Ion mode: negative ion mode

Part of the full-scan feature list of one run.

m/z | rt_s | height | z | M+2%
1011.726 | 1049 | 2.2e1 | - | -
153.868 | 1049 | 2.1e1 | - | -
925.227 | 1049 | 1.7e1 | - | -
973.602 | 1049 | 1.0e1 | - | -
805.599 | 1050 | 4.6e1 | - | -
1103.815 | 1050 | 4.3e1 | - | -
453.330 | 1050 | 2.7e1 | - | -
930.676 | 1050 | 5.7e1 | - | -
485.283 | 1050 | 3.9e1 | - | -
923.677 | 1050 | 3.3e1 | - | -
890.679 | 1050 | 2.9e1 | - | -
715.508 | 1050 | 2.5e1 | - | -
1073.753 | 1050 | 1.8e1 | - | -
601.452 | 1050 | 1.8e1 | - | -
1024.742 | 1050 | 1.7e1 | - | -
479.333 | 1051 | 4.5e1 | - | -
1140.801 | 1051 | 3.6e1 | - | -
1163.826 | 1051 | 2.0e1 | - | -
1094.807 | 1051 | 1.9e1 | - | -
452.343 | 1051 | 3.7e1 | - | -
137.893 | 1051 | 3.1e1 | - | -
1130.819 | 1051 | 1.6e1 | - | -
120.895 | 1051 | 1.4e1 | - | -
1139.803 | 1052 | 4.6e1 | 1 | -
997.775 | 1052 | 4.3e1 | - | -
1136.851 | 1052 | 4.2e1 | 1 | -
1106.815 | 1052 | 4.1e1 | - | -
859.626 | 1052 | 3.9e1 | - | -
727.497 | 1052 | 3.2e1 | - | -
1153.836 | 1052 | 2.2e1 | - | -
900.652 | 1052 | 5.5e1 | - | -
831.593 | 1052 | 3.3e1 | - | -
833.609 | 1052 | 2.6e1 | - | -
958.703 | 1052 | 2.5e1 | - | -
992.720 | 1053 | 5.2e1 | - | -
767.608 | 1053 | 3.1e1 | - | -
1165.826 | 1053 | 1.6e1 | - | -
1092.808 | 1053 | 3.1e1 | - | -
932.680 | 1053 | 2.9e1 | - | -
1008.703 | 1053 | 2.5e1 | - | -
178.838 | 1053 | 1.3e1 | - | -
797.599 | 1054 | 3.6e1 | - | -
1021.738 | 1054 | 2.8e1 | - | -
788.536 | 1054 | 2.4e1 | - | -
992.730 | 1054 | 5.0e1 | - | -
101.931 | 1054 | 4.8e1 | - | -
1005.745 | 1054 | 4.2e1 | - | -
201.856 | 1054 | 2.4e1 | - | -
728.502 | 1054 | 2.1e1 | - | -
995.770 | 1054 | 2.1e1 | - | -
1162.849 | 1054 | 2.0e1 | - | -
1104.799 | 1055 | 3.4e1 | - | -
137.889 | 1055 | 2.8e1 | - | -
762.621 | 1055 | 1.6e1 | - | -
1125.798 | 1056 | 1.8e1 | - | -
655.503 | 1056 | 3.1e1 | - | -
169.836 | 1056 | 2.4e1 | - | -
731.480 | 1056 | 2.1e1 | - | -
114.934 | 1056 | 2.1e1 | - | -
721.551 | 1056 | 1.9e1 | - | -
485.285 | 1057 | 5.5e1 | - | -
221.803 | 1057 | 5.5e1 | - | -
225.795 | 1057 | 4.9e1 | - | -
1006.745 | 1057 | 2.7e1 | - | -
236.817 | 1057 | 2.5e1 | - | -
935.679 | 1057 | 2.4e1 | - | -
941.717 | 1057 | 3.6e1 | - | -
1149.844 | 1057 | 3.2e1 | - | -
438.344 | 1057 | 2.6e1 | - | -
753.523 | 1057 | 1.7e1 | - | -
965.746 | 1057 | 1.4e1 | - | -
1077.784 | 1058 | 5.6e1 | 1 | -
125.927 | 1058 | 2.0e1 | - | -
913.640 | 1058 | 3.7e1 | - | -
406.267 | 1058 | 3.6e1 | - | -
1103.799 | 1058 | 3.2e1 | - | -
1062.765 | 1058 | 1.4e1 | - | -
167.838 | 1058 | 1.3e1 | - | -
859.602 | 1059 | 4.3e1 | 1 | -
847.620 | 1059 | 3.5e1 | - | -
1047.757 | 1059 | 2.4e1 | - | -
945.650 | 1059 | 2.2e1 | - | -
234.816 | 1059 | 5.8e1 | - | -
1065.798 | 1059 | 4.7e1 | - | -
101.931 | 1060 | 4.1e1 | - | -
719.613 | 1060 | 3.5e1 | - | -
701.494 | 1060 | 3.2e1 | - | -
1147.811 | 1060 | 3.0e1 | - | -
800.606 | 1060 | 2.2e1 | - | -
1013.707 | 1060 | 3.5e1 | - | -
113.923 | 1061 | 4.1e1 | - | -
900.654 | 1061 | 3.4e1 | - | -
1123.776 | 1061 | 2.1e1 | - | -
1008.705 | 1061 | 2.0e1 | - | -
235.814 | 1061 | 1.4e1 | - | -
1133.846 | 1061 | 4.0e1 | - | -
1121.834 | 1061 | 3.4e1 | - | -
1106.825 | 1061 | 3.0e1 | - | -
995.712 | 1061 | 2.4e1 | - | -
951.650 | 1061 | 2.1e1 | - | -
671.509 | 1062 | 4.9e1 | - | -
117.921 | 1062 | 4.8e1 | - | -
895.701 | 1062 | 4.7e1 | - | -
797.411 | 1062 | 3.9e1 | - | -
1137.840 | 1062 | 3.3e1 | - | -
571.403 | 1062 | 2.3e1 | - | -
1033.746 | 1062 | 2.3e1 | - | -
218.827 | 1062 | 2.3e1 | - | -
635.432 | 1062 | 2.2e1 | - | -
925.228 | 1062 | 1.6e1 | - | -
655.494 | 1062 | 4.7e1 | - | -
629.456 | 1062 | 4.5e1 | 1 | -
1091.791 | 1062 | 4.5e1 | - | -
627.433 | 1062 | 3.5e1 | - | -
872.653 | 1062 | 3.4e1 | - | -
725.524 | 1062 | 2.8e1 | - | -
1045.755 | 1062 | 2.7e1 | - | -
1078.790 | 1063 | 4.2e1 | - | -
897.667 | 1063 | 3.3e1 | - | -
959.653 | 1063 | 3.0e1 | - | -
765.603 | 1063 | 2.6e1 | - | -
927.687 | 1063 | 2.3e1 | - | -
466.333 | 1063 | 5.5e1 | - | -
1133.818 | 1063 | 5.1e1 | - | -
931.685 | 1063 | 4.6e1 | - | -
943.710 | 1063 | 3.7e1 | 1 | -
199.806 | 1063 | 3.5e1 | - | -
694.528 | 1063 | 1.3e1 | - | -
873.657 | 1064 | 5.6e1 | 1 | -
713.488 | 1064 | 3.9e1 | - | -
921.646 | 1064 | 3.1e1 | - | -
339.197 | 1064 | 1.8e1 | - | -
1073.750 | 1064 | 1.7e1 | - | -
485.276 | 1064 | 6.0e1 | - | -
1005.743 | 1064 | 4.7e1 | 1 | -
1134.851 | 1064 | 4.0e1 | - | -
162.839 | 1064 | 3.8e1 | - | -
933.678 | 1064 | 3.7e1 | - | -
896.687 | 1064 | 2.8e1 | - | -
221.805 | 1064 | 2.5e1 | - | -
527.434 | 1064 | 2.3e1 | - | -
781.619 | 1064 | 2.2e1 | - | -
1047.789 | 1064 | 2.1e1 | - | -
995.765 | 1064 | 2.1e1 | - | -
773.580 | 1064 | 2.0e1 | - | -
1111.785 | 1064 | 1.5e1 | - | -
1077.768 | 1065 | 5.4e1 | - | -
495.321 | 1065 | 5.2e1 | - | -
479.328 | 1065 | 5.2e1 | - | -
895.713 | 1065 | 4.5e1 | - | -
930.695 | 1065 | 4.3e1 | - | -
899.661 | 1065 | 4.2e1 | - | -
846.634 | 1065 | 3.0e1 | - | -
1108.830 | 1065 | 2.0e1 | - | -
1007.718 | 1065 | 4.3e1 | - | -
160.839 | 1065 | 3.7e1 | - | -
977.695 | 1065 | 3.4e1 | - | -
803.576 | 1065 | 3.3e1 | - | -
113.926 | 1066 | 4.4e1 | - | -
918.665 | 1066 | 4.3e1 | - | -
831.622 | 1066 | 4.1e1 | - | -
720.598 | 1066 | 3.9e1 | - | -
797.579 | 1066 | 3.1e1 | - | -
1106.809 | 1066 | 3.0e1 | - | -
714.504 | 1066 | 2.7e1 | - | -
1163.833 | 1066 | 2.2e1 | - | -
1149.817 | 1067 | 2.6e1 | - | -
1139.807 | 1067 | 6.1e1 | 1 | 46
978.699 | 1067 | 1.9e1 | - | -
519.361 | 1067 | 1.8e1 | - | -
925.662 | 1068 | 2.7e1 | - | -
118.900 | 1069 | 6.2e1 | - | -
157.931 | 1069 | 6.1e1 | - | -
157.862 | 1072 | 2.7e1 | - | -
200.811 | 1073 | 3.6e1 | - | -
119.903 | 1073 | 1.4e1 | - | -
384.666 | 1073 | 2.4e1 | - | -
122.896 | 1074 | 2.1e1 | - | -
176.834 | 1074 | 5.1e1 | - | -
143.867 | 1074 | 4.9e1 | - | -
316.728 | 1074 | 2.8e1 | - | -
233.783 | 1074 | 2.6e1 | - | -
177.847 | 1074 | 2.6e1 | - | -
123.880 | 1074 | 1.7e1 | - | -
206.824 | 1075 | 4.5e1 | - | -
129.873 | 1075 | 3.9e1 | - | -
281.758 | 1075 | 3.0e1 | - | -
289.797 | 1075 | 4.5e1 | - | -
550.653 | 1076 | 3.5e1 | - | -
103.919 | 1076 | 2.9e1 | - | -
182.857 | 1076 | 2.6e1 | - | -
209.821 | 1076 | 1.9e1 | - | -
245.804 | 1076 | 2.9e1 | - | -
170.869 | 1077 | 5.5e1 | - | -
207.831 | 1077 | 4.8e1 | - | -
135.901 | 1077 | 4.5e1 | - | -
138.868 | 1077 | 4.1e1 | - | -
367.752 | 1077 | 1.9e1 | - | -
184.861 | 1077 | 1.4e1 | - | -
324.763 | 1077 | 4.7e1 | - | -
178.866 | 1077 | 3.3e1 | - | -
523.690 | 1077 | 2.7e1 | - | -
433.715 | 1077 | 2.1e1 | - | -
747.530 | 1077 | 1.5e1 | - | -
366.759 | 1077 | 1.5e1 | - | -
102.911 | 1077 | 1.4e1 | - | -
297.822 | 1078 | 6.1e1 | - | -
299.818 | 1078 | 3.0e1 | - | -
761.540 | 1078 | 2.5e1 | - | -
130.880 | 1078 | 2.4e1 | - | -
443.746 | 1078 | 2.3e1 | - | -
435.719 | 1078 | 2.3e1 | - | -
375.773 | 1078 | 2.2e1 | - | -
295.820 | 1078 | 2.0e1 | - | -
101.936 | 1078 | 1.6e1 | - | -
174.876 | 1078 | 5.0e1 | - | -
218.866 | 1078 | 5.0e1 | - | -
145.929 | 1078 | 3.6e1 | - | -
336.791 | 1078 | 3.5e1 | - | -
537.718 | 1078 | 2.9e1 | - | -
484.674 | 1078 | 1.4e1 | - | -
253.832 | 1079 | 6.0e1 | - | -
560.674 | 1079 | 4.4e1 | - | -
572.669 | 1079 | 2.7e1 | - | -
726.551 | 1079 | 2.6e1 | - | -
496.698 | 1079 | 2.5e1 | - | -
615.708 | 1079 | 3.3e1 | - | -
658.631 | 1079 | 2.9e1 | - | -
607.645 | 1079 | 2.5e1 | - | -
661.613 | 1079 | 1.3e1 | - | -
138.905 | 1080 | 3.1e1 | - | -
420.781 | 1080 | 3.0e1 | - | -
755.565 | 1080 | 2.8e1 | - | -
539.691 | 1080 | 2.3e1 | - | -
100.933 | 1080 | 2.1e1 | - | -
453.780 | 1080 | 4.5e1 | - | -
469.776 | 1080 | 4.4e1 | - | -
480.709 | 1080 | 2.3e1 | - | -
376.789 | 1080 | 1.3e1 | - | -
132.867 | 1080 | 1.0e1 | - | -
379.790 | 1081 | 3.5e1 | - | -
687.630 | 1081 | 2.7e1 | - | -
350.846 | 1081 | 1.0e1 | - | -
570.699 | 1081 | 5.9e1 | - | -
252.825 | 1081 | 3.1e1 | - | -
515.679 | 1081 | 2.5e1 | - | -
702.598 | 1081 | 1.1e1 | - | -
342.821 | 1082 | 2.9e1 | - | -
459.733 | 1082 | 1.9e1 | - | -
497.719 | 1082 | 1.5e1 | - | -
621.637 | 1082 | 1.5e1 | - | -
525.699 | 1082 | 4.2e1 | - | -
398.752 | 1082 | 1.6e1 | - | -
364.788 | 1083 | 3.5e1 | - | -
145.928 | 1083 | 3.5e1 | - | -
533.712 | 1083 | 2.2e1 | - | -
634.644 | 1083 | 1.4e1 | - | -
137.006 | 1083 | 5.3e1 | - | -
642.638 | 1083 | 2.7e1 | - | -
190.877 | 1083 | 2.1e1 | - | -
135.897 | 1083 | 2.0e1 | - | -
451.704 | 1083 | 1.6e1 | - | -
599.713 | 1083 | 1.2e1 | - | -
451.787 | 1083 | 1.2e1 | - | -
101.940 | 1084 | 2.5e1 | - | -
492.715 | 1084 | 1.9e1 | - | -
646.614 | 1084 | 1.8e1 | - | -
658.652 | 1084 | 1.7e1 | - | -
626.627 | 1084 | 1.6e1 | - | -
422.774 | 1084 | 1.5e1 | - | -
581.662 | 1084 | 1.3e1 | - | -
174.828 | 1084 | 9.1e0 | - | -
671.631 | 1085 | 1.7e1 | - | -
767.568 | 1085 | 1.2e1 | - | -
608.662 | 1085 | 7.1e0 | - | -
718.624 | 1085 | 1.1e1 | - | -
376.797 | 1085 | 1.0e1 | - | -
420.786 | 1086 | 2.9e1 | - | -
379.784 | 1086 | 2.4e1 | - | -
716.638 | 1086 | 2.2e1 | - | -
669.592 | 1086 | 1.0e1 | - | -
163.838 | 1086 | 2.0e1 | - | -
677.608 | 1086 | 1.4e1 | - | -
336.798 | 1087 | 2.2e1 | - | -
408.785 | 1087 | 2.2e1 | - | -
182.897 | 1087 | 1.5e1 | - | -
308.857 | 1087 | 1.4e1 | - | -
150.913 | 1087 | 1.1e1 | - | -
469.771 | 1087 | 3.4e1 | - | -
145.931 | 1087 | 3.0e1 | - | -
572.711 | 1087 | 1.5e1 | - | -
730.571 | 1087 | 1.2e1 | - | -
495.699 | 1087 | 9.1e0 | - | -
703.598 | 1087 | 7.1e0 | - | -
541.709 | 1088 | 2.8e1 | - | -
128.877 | 1088 | 1.2e1 | - | -
103.916 | 1088 | 1.4e1 | - | -
101.944 | 1088 | 1.4e1 | - | -
162.931 | 1088 | 9.1e0 | - | -
364.794 | 1089 | 2.7e1 | - | -
180.900 | 1089 | 2.2e1 | - | -
537.708 | 1089 | 1.6e1 | - | -
172.876 | 1089 | 1.2e1 | - | -
105.935 | 1089 | 1.1e1 | - | -
658.638 | 1089 | 1.5e1 | - | -
136.864 | 1089 | 8.1e0 | - | -
673.620 | 1090 | 9.1e0 | - | -
497.715 | 1090 | 8.1e0 | - | -
128.929 | 1090 | 7.1e0 | - | -
143.938 | 1090 | 5.1e0 | - | -
531.667 | 1090 | 1.5e1 | - | -
352.855 | 1091 | 3.0e1 | - | -
347.798 | 1091 | 1.5e1 | - | -
480.716 | 1091 | 1.4e1 | - | -
535.708 | 1091 | 9.1e0 | - | -
182.901 | 1091 | 8.1e0 | - | -
260.862 | 1091 | 1.1e1 | - | -
710.539 | 1091 | 6.1e0 | - | -
482.685 | 1092 | 8.1e0 | - | -
414.747 | 1092 | 7.1e0 | - | -
552.708 | 1092 | 5.1e0 | - | -
492.714 | 1092 | 1.0e1 | - | -
183.009 | 1093 | 1.3e1 | - | -
451.758 | 1093 | 1.0e1 | - | -
185.870 | 1093 | 5.1e0 | - | -
433.722 | 1093 | 5.1e0 | - | -
552.640 | 1093 | 5.1e0 | - | -
152.895 | 1094 | 2.7e1 | - | -
505.709 | 1094 | 7.0e0 | - | -
263.861 | 1095 | 4.4e1 | - | -
130.891 | 1095 | 1.3e1 | - | -
206.972 | 1095 | 1.2e1 | - | -
526.711 | 1095 | 8.1e0 | - | -
100.953 | 1095 | 8.1e0 | - | -
162.988 | 1095 | 6.1e0 | - | -
164.899 | 1095 | 8.1e0 | - | -
467.753 | 1095 | 7.1e0 | - | -
134.865 | 1096 | 9.6e0 | - | -
270.847 | 1096 | 8.6e0 | - | -
156.893 | 1096 | 5.1e0 | - | -
103.948 | 1097 | 5.6e0 | - | -
364.799 | 1097 | 2.0e1 | - | -
469.772 | 1097 | 1.5e1 | - | -
261.853 | 1097 | 6.1e0 | - | -
183.012 | 1098 | 1.8e1 | - | -
116.923 | 1098 | 7.1e0 | - | -
229.015 | 1098 | 5.7e0 | - | -
116.930 | 1098 | 1.1e1 | - | -
421.790 | 1098 | 9.1e0 | - | -
391.789 | 1098 | 9.1e0 | - | -
363.796 | 1098 | 7.1e0 | - | -
578.657 | 1098 | 6.1e0 | - | -
103.922 | 1099 | 2.0e1 | - | -
180.901 | 1099 | 1.6e1 | - | -
352.847 | 1100 | 2.0e1 | - | -
145.929 | 1100 | 2.0e1 | - | -
305.854 | 1100 | 6.1e0 | - | -
217.861 | 1101 | 3.8e1 | - | -
160.892 | 1101 | 6.7e0 | - | -
336.855 | 1102 | 1.4e1 | - | -
496.717 | 1103 | 8.7e0 | - | -
319.792 | 1103 | 6.1e0 | - | -
103.918 | 1104 | 1.4e1 | - | -
132.866 | 1104 | 8.1e0 | - | -
525.718 | 1104 | 7.4e0 | - | -
104.930 | 1104 | 6.1e0 | - | -
350.837 | 1105 | 7.4e0 | - | -
334.795 | 1106 | 1.5e1 | - | -
150.913 | 1106 | 1.1e1 | - | -
162.983 | 1106 | 7.8e0 | - | -
298.814 | 1106 | 5.1e0 | - | -
206.967 | 1107 | 7.8e0 | - | -
190.928 | 1108 | 4.7e1 | - | -
103.919 | 1108 | 1.4e1 | - | -
159.887 | 1108 | 1.0e1 | - | -
364.799 | 1108 | 6.1e0 | - | -
230.862 | 1108 | 6.1e0 | - | -
152.898 | 1109 | 2.1e1 | - | -
116.928 | 1109 | 9.1e0 | - | -
229.010 | 1109 | 7.1e0 | - | -
174.875 | 1110 | 1.6e1 | - | -
162.894 | 1110 | 1.0e1 | - | -
105.937 | 1110 | 7.1e0 | - | -
173.870 | 1110 | 3.3e1 | - | -
218.870 | 1111 | 1.8e1 | - | -
134.986 | 1111 | 9.1e0 | - | -
217.859 | 1112 | 2.1e1 | - | -
134.865 | 1112 | 1.0e1 | - | -
344.853 | 1112 | 6.1e0 | - | -
364.791 | 1113 | 8.1e0 | - | -
118.999 | 1113 | 8.1e0 | - | -
566.706 | 1113 | 5.1e0 | - | -
160.896 | 1114 | 1.4e1 | - | -
145.928 | 1114 | 1.6e1 | - | -
531.689 | 1114 | 6.1e0 | - | -
262.858 | 1115 | 1.6e1 | - | -
116.925 | 1115 | 1.4e1 | - | -
469.760 | 1115 | 9.7e0 | - | -
164.892 | 1116 | 8.1e0 | - | -
344.858 | 1116 | 6.1e0 | - | -
